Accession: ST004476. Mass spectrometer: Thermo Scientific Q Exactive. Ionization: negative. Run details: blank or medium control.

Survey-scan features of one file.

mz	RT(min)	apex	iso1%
128.035	10.44	2.2e5	6
159.015	10.48	1.8e5	18
144.975	10.50	2.8e5	-
306.040	10.51	4.4e5	10
100.986	10.51	3.2e5	-
165.019	10.51	3.7e5	9
187.097	10.52	2.7e5	11
173.082	10.67	2.2e5	-
124.007	10.70	5.7e5	3
101.981	10.78	2.6e5	-
207.945	10.87	3.3e5	-
106.041	11.01	5.8e5	6
117.019	12.10	3.7e5	7
86.000	12.17	2.6e6	-
103.004	12.49	4.0e5	-
162.960	12.89	4.3e5	-
228.932	12.95	3.0e5	-
181.009	12.96	4.6e5	-
96.960	13.26	2.8e6	-
201.025	13.43	8.2e5	11
134.047	13.61	3.0e6	6
75.008	13.61	1.0e6	-
92.975	13.61	3.9e5	-
101.024	13.61	3.2e5	-
204.970	13.61	3.0e5	-
143.991	13.61	2.8e5	-
306.076	13.67	2.0e5	14
116.929	13.69	6.8e6	-
194.906	13.69	2.1e6	-
117.929	13.69	7.6e5	8
134.895	13.69	5.8e5	-
114.934	13.69	3.3e5	-
195.906	13.69	3.3e5	10
99.926	13.69	3.1e5	-
88.988	13.69	2.7e5	-
236.953	13.69	2.5e5	-
272.883	13.69	2.4e5	-
161.914	13.69	2.1e5	-
118.927	13.69	2.0e5	-
136.892	13.69	1.9e5	-
99.006	13.72	1.5e6	3
115.921	13.72	2.1e5	-
106.041	13.75	3.4e5	-
106.041	15.02	5.1e5	-
119.017	15.15	2.1e6	-
172.958	15.37	5.5e5	-
278.000	15.77	2.5e5	-
235.953	15.82	1.0e6	-
181.947	15.90	2.0e5	-
88.988	16.06	1.8e5	-
98.974	16.13	1.7e5	-
97.000	16.15	2.0e5	-
97.001	16.17	2.1e5	-
101.024	16.19	3.3e5	-
97.000	16.19	2.1e5	-
96.938	16.19	1.8e5	-
159.965	16.19	4.3e5	-
292.923	16.22	3.2e5	-
314.905	16.22	3.0e5	-
96.939	16.22	2.1e5	-
412.882	16.22	1.8e5	-
97.000	16.24	2.2e5	-
194.946	16.25	1.3e6	-
176.936	16.25	4.8e5	-
98.974	16.25	2.1e5	-
97.001	16.26	2.1e5	-
216.928	16.29	5.1e5	-
96.970	16.29	2.1e7	-
78.959	16.31	3.7e6	-
156.991	16.33	4.4e5	-
196.895	16.35	1.3e6	-
96.939	16.39	2.2e5	-
254.913	16.43	7.0e5	-
274.872	16.43	3.9e5	-
314.880	16.43	2.4e5	-
96.960	16.44	3.5e5	-
97.000	16.47	2.1e5	-
97.000	16.55	2.0e5	-
97.000	16.65	1.9e5	-
138.020	16.67	2.3e5	-
96.939	16.67	1.8e5	-
97.000	16.71	1.8e5	-
156.991	16.72	9.0e5	5
97.000	16.75	1.8e5	-
194.906	16.76	2.0e6	-
138.020	16.89	2.3e5	9
121.031	16.89	2.2e5	-
146.966	16.91	5.0e5	-
96.977	16.91	3.2e5	-
142.996	16.92	3.4e5	-
178.973	16.94	7.1e5	-
176.983	16.96	2.1e5	-
181.009	16.96	1.9e5	-
235.953	17.04	5.9e5	-
100.986	17.04	2.0e5	-
179.038	17.06	1.1e6	-
155.002	17.20	8.1e6	-
156.005	17.21	2.0e5	-
94.981	17.25	8.9e6	-
76.970	17.25	4.3e5	-
